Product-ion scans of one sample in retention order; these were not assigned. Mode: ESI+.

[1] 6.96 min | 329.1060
SMALL PEAKS (0-5%) at m/z 85.085, 121.074, 129.101, 129.112, 131.089, 147.117, 204.981.
MID-SIZE PEAKS (5-25%) at m/z 130.083, 130.091, 289.189.
BIG PEAKS (25-100%) at m/z 84.081.

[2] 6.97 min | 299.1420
SMALL PEAKS (0-5%) at m/z 218.097, 282.151.
MID-SIZE PEAKS (5-25%) at m/z 135.017, 172.078.
BIG PEAKS (25-100%) at m/z 217.096.

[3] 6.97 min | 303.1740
SMALL PEAKS (0-5%) at m/z 78.033, 117.075, 121.115, 139.060, 145.104, 159.073, 169.108, 187.109, 211.120, 221.142, 230.101, 263.168, 285.232.
MID-SIZE PEAKS (5-25%) at m/z 123.027, 139.048, 203.115, 203.130, 205.107, 221.130.
BIG PEAKS (25-100%) at m/z 121.041, 122.024, 204.102.

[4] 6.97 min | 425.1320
MID-SIZE PEAKS (5-25%) at m/z 100.047, 100.114, 107.053, 189.017, 190.025, 211.066, 227.183, 243.073, 247.071, 254.166, 267.057, 279.137, 288.194, 309.147, 365.123, 366.198, 368.107, 385.155.
BIG PEAKS (25-100%) at m/z 112.112, 219.102, 247.057, 367.122.

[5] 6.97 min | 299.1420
SMALL PEAKS (0-5%) at m/z 172.073, 172.081.
MID-SIZE PEAKS (5-25%) at m/z 135.017, 218.098.
BIG PEAKS (25-100%) at m/z 217.094.

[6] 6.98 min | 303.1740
SMALL PEAKS (0-5%) at m/z 112.085, 131.088, 139.056, 147.118, 160.992, 171.099, 176.110, 182.114, 221.171, 222.133, 263.143, 276.191, 285.248, 286.183.
MID-SIZE PEAKS (5-25%) at m/z 122.022, 122.028, 139.050, 203.118, 205.104, 221.131.
BIG PEAKS (25-100%) at m/z 121.039, 204.102.

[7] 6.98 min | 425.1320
BIG PEAKS (25-100%) at m/z 112.109, 166.133, 194.085, 213.092, 219.099, 222.014, 233.127, 238.178, 247.059, 249.159, 278.187, 297.084, 301.174, 305.079, 329.708, 343.170, 367.113, 368.974, 384.251, 385.152, 407.249, 410.955.

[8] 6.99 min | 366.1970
MID-SIZE PEAKS (5-25%) at m/z 159.113, 161.136, 174.133, 199.153, 215.142, 231.179, 239.169, 258.197, 268.185, 279.126, 284.165, 285.169, 286.186, 304.204, 305.223, 331.198.
BIG PEAKS (25-100%) at m/z 173.127, 173.136, 239.183, 257.192, 285.191, 303.197.

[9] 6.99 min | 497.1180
MID-SIZE PEAKS (5-25%) at m/z 183.088, 193.046, 194.055, 207.065, 208.062, 229.046, 229.057, 230.903, 252.094, 252.107, 265.085, 265.116, 275.162, 337.690, 384.189, 415.262, 438.271, 439.115, 456.177, 466.230.
BIG PEAKS (25-100%) at m/z 251.093, 265.102.

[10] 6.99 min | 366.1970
MID-SIZE PEAKS (5-25%) at m/z 166.053, 174.143, 199.156, 201.139, 213.166, 215.141, 215.157, 221.130, 239.179, 239.188, 240.179, 242.203, 258.199, 284.157, 284.166, 285.183, 304.146, 304.202, 322.207.
BIG PEAKS (25-100%) at m/z 173.134, 257.191, 303.201.

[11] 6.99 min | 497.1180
MID-SIZE PEAKS (5-25%) at m/z 100.119, 103.080, 112.120, 117.068, 149.023, 175.093, 181.166, 193.045, 193.060, 207.066, 216.037, 229.048, 252.096, 255.165, 398.117, 416.114, 439.092, 439.111, 456.215.
BIG PEAKS (25-100%) at m/z 251.084, 251.095, 265.108.

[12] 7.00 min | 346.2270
SMALL PEAKS (0-5%) at m/z 74.042, 74.060, 121.102, 133.066, 178.075, 204.088, 265.198, 271.245, 300.179, 305.181, 305.203, 306.175.
MID-SIZE PEAKS (5-25%) at m/z 264.199, 287.240.
BIG PEAKS (25-100%) at m/z 116.071, 132.066, 270.242, 286.239.

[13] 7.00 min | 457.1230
SMALL PEAKS (0-5%) at m/z 167.100, 203.082, 214.057, 245.211, 269.103, 325.072, 342.073, 399.106, 416.223, 422.324.
MID-SIZE PEAKS (5-25%) at m/z 149.034, 171.045, 189.052, 189.063, 193.046, 193.057, 233.086, 247.091, 251.092, 297.044.
BIG PEAKS (25-100%) at m/z 149.021, 341.066.

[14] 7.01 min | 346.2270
SMALL PEAKS (0-5%) at m/z 72.044, 95.086, 133.066, 133.073, 150.107, 225.121, 251.070, 264.190, 265.195, 300.180, 306.179, 306.192.
MID-SIZE PEAKS (5-25%) at m/z 105.038, 271.248, 287.249, 346.222.
BIG PEAKS (25-100%) at m/z 116.071, 132.065, 132.072, 270.245, 286.237, 305.184.

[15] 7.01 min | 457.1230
SMALL PEAKS (0-5%) at m/z 139.051, 171.048, 180.093, 325.080, 342.068, 359.202, 381.171, 399.103.
MID-SIZE PEAKS (5-25%) at m/z 149.031, 189.052, 189.062, 193.051, 193.060, 207.065, 245.015, 251.093, 297.042, 298.040, 355.079.
BIG PEAKS (25-100%) at m/z 149.024, 341.065, 341.079.

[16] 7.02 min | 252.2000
MID-SIZE PEAKS (5-25%) at m/z 79.060, 91.057, 137.097, 141.078, 236.156.
BIG PEAKS (25-100%) at m/z 69.072, 71.090, 81.067, 84.967, 97.061, 100.079, 105.071, 134.094, 149.030, 153.124, 170.097, 180.081, 208.036, 222.124, 223.135, 236.142, 237.146.

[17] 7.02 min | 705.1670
SMALL PEAKS (0-5%) at m/z 125.097, 237.076, 237.086, 297.176, 327.198, 351.084, 359.138, 374.222, 395.224, 404.048, 444.132, 480.327, 493.271, 514.746, 558.180, 594.190, 598.180, 614.731, 657.923, 663.339, 696.348.
BIG PEAKS (25-100%) at m/z 705.176.

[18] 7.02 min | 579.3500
MID-SIZE PEAKS (5-25%) at m/z 286.152, 343.191, 363.216, 428.162, 456.057.
BIG PEAKS (25-100%) at m/z 193.183, 214.148, 232.149, 232.158, 265.106, 301.078, 357.188, 378.150, 384.206, 413.191, 421.245, 439.022, 451.273, 500.732, 561.205, 562.347, 562.759.

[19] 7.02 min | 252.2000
MID-SIZE PEAKS (5-25%) at m/z 69.069, 99.984, 136.062, 182.185, 194.079, 195.117, 196.115, 205.995, 211.105, 234.179.
BIG PEAKS (25-100%) at m/z 83.086, 97.067, 119.025, 119.084, 119.966, 166.075, 194.101, 197.127, 207.083, 222.125, 237.149, 237.156.

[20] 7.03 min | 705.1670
MID-SIZE PEAKS (5-25%) at m/z 104.107, 190.085, 315.220, 377.054, 451.116, 513.157, 535.301, 538.823, 552.814, 557.510, 565.403, 603.147, 619.800, 633.475, 653.279, 674.026.
BIG PEAKS (25-100%) at m/z 374.228, 374.244, 375.232, 376.232, 376.245, 678.392.

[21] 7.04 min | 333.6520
MID-SIZE PEAKS (5-25%) at m/z 105.066, 119.077, 119.085, 175.121, 201.170, 206.115, 223.087, 233.217, 251.187, 261.032, 270.239, 271.242, 271.254, 274.248, 274.283.
BIG PEAKS (25-100%) at m/z 116.072, 117.072, 117.079, 118.076, 272.247, 272.257, 273.255.

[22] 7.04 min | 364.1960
SMALL PEAKS (0-5%) at m/z 102.055, 107.085, 116.078, 195.140, 237.117, 244.141, 306.198, 314.665, 319.207, 347.174.
MID-SIZE PEAKS (5-25%) at m/z 69.072, 74.067, 97.104, 111.102, 116.070, 268.225, 269.238, 283.183, 305.206, 328.253, 349.053.
BIG PEAKS (25-100%) at m/z 304.204.

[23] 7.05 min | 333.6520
MID-SIZE PEAKS (5-25%) at m/z 116.078, 193.098, 201.124, 201.157, 201.166, 208.107, 215.141, 229.157, 233.220, 250.225, 271.206, 271.239, 272.234, 274.260, 289.226.
BIG PEAKS (25-100%) at m/z 116.071, 117.073, 118.075, 119.078, 271.249, 272.253, 273.253.

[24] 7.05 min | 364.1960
MID-SIZE PEAKS (5-25%) at m/z 69.080, 95.087, 116.064, 147.102, 152.058, 167.080, 170.978, 176.101, 189.132, 190.171, 232.153, 250.147, 260.112, 268.225, 268.236, 277.110, 279.040, 328.247, 331.242.
BIG PEAKS (25-100%) at m/z 116.070, 304.207, 305.207.

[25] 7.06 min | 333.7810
MID-SIZE PEAKS (5-25%) at m/z 77.044, 135.115, 177.161, 272.242.
BIG PEAKS (25-100%) at m/z 116.071, 117.075, 118.077, 119.076, 143.089, 145.104, 173.130, 199.147, 199.156, 201.164, 229.155, 229.206, 253.192, 271.196, 271.211, 273.254, 289.205, 315.210.

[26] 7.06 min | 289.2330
SMALL PEAKS (0-5%) at m/z 81.068, 83.090, 91.015, 95.084, 107.085, 126.107, 128.067, 131.095, 135.082, 149.091, 149.127, 161.092, 185.138, 197.135, 201.159, 208.173.
MID-SIZE PEAKS (5-25%) at m/z 165.090, 190.014, 208.192.
BIG PEAKS (25-100%) at m/z 125.104, 125.110, 207.184.

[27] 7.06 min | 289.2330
SMALL PEAKS (0-5%) at m/z 95.084, 121.096, 133.097, 173.094, 243.214.
MID-SIZE PEAKS (5-25%) at m/z 125.119, 131.088, 134.068, 145.098, 163.118, 166.080, 173.129, 173.137, 190.005, 190.017, 207.205, 208.182, 253.202, 271.204.
BIG PEAKS (25-100%) at m/z 125.105, 125.111, 207.185.

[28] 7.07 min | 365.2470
SMALL PEAKS (0-5%) at m/z 95.088, 127.063, 212.066, 241.170, 263.214, 263.226, 283.004, 296.096, 308.297, 312.167, 329.231, 330.222.
MID-SIZE PEAKS (5-25%) at m/z 126.049, 126.056, 223.097, 241.237, 308.268, 308.284, 329.219.
BIG PEAKS (25-100%) at m/z 240.233, 262.218, 307.272.

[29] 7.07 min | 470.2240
SMALL PEAKS (0-5%) at m/z 97.059, 121.027, 171.119, 210.219, 247.083, 347.148, 372.200.
MID-SIZE PEAKS (5-25%) at m/z 149.016, 189.052, 299.211, 306.180, 339.129, 353.148, 380.255, 380.274, 381.257, 424.246, 426.271, 442.257.
BIG PEAKS (25-100%) at m/z 149.028, 207.066, 265.107.

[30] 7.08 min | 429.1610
MID-SIZE PEAKS (5-25%) at m/z 100.116, 144.062, 149.020, 248.104, 265.232, 316.176, 353.136, 368.182.
BIG PEAKS (25-100%) at m/z 115.062, 125.063, 149.027, 189.060, 207.067, 211.114, 239.227, 244.142, 247.085, 247.105, 313.111, 327.122, 389.185, 389.231.

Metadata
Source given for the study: cover crops
Preparation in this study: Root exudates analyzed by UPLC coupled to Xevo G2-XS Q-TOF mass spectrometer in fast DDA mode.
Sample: material: root exudate
Project: CoverCrop RootExudates LCMS/MS DDA
